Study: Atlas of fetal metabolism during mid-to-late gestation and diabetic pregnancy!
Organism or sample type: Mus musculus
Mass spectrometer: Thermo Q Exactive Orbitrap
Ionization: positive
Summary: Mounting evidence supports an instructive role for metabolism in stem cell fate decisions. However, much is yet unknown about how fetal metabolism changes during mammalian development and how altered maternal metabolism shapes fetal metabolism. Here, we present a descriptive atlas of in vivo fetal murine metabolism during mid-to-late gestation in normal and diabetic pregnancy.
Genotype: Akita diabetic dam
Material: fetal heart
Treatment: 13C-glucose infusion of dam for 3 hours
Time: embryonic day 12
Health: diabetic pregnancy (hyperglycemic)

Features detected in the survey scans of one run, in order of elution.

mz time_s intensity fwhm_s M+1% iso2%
284.866 1333 3.9e3 31 - -
155.990 1336 7.9e3 152 - -
174.947 1336 6.4e3 148 - -
260.942 1336 5.3e3 69 - -
256.983 1336 4.9e3 134 - -
147.076 1336 4.2e3 38 - -
173.016 1339 2.7e4 164 - -
304.986 1339 6.4e3 131 - -
261.945 1339 6.0e3 134 - -
118.100 1339 4.3e3 41 - -
173.128 1343 1.3e4 219 - -
271.089 1343 1.0e4 161 - -
218.984 1343 9.6e3 151 - -
335.906 1343 6.1e3 127 - -
147.101 1343 5.4e3 182 - -
175.107 1343 4.4e3 31 - -
122.096 1343 4.2e3 24 - -
212.130 1346 5.1e4 48 - -
212.177 1346 3.7e4 34 - -
195.977 1346 2.7e4 147 - -
212.050 1346 1.1e4 17 - -
419.914 1346 5.1e3 27 - -
375.924 1346 5.0e3 79 - -
178.099 1346 4.6e3 48 - -
125.038 1350 6.3e3 162 - -
116.002 1350 6.3e3 152 - -
220.919 1350 5.4e3 24 - -
288.195 1350 4.6e3 131 - -
143.048 1350 4.2e3 24 - -
164.066 1353 6.6e4 192 - -
182.023 1353 5.5e4 220 - -
136.949 1353 2.6e4 164 - -
140.997 1353 1.6e4 202 - -
157.028 1353 1.3e4 175 - -
222.914 1353 7.3e3 89 - -
168.043 1353 6.0e3 120 - -
160.930 1353 5.5e3 144 - -
337.939 1353 5.0e3 24 - -
139.018 1357 1.4e5 189 5 -
137.983 1357 5.4e4 164 - -
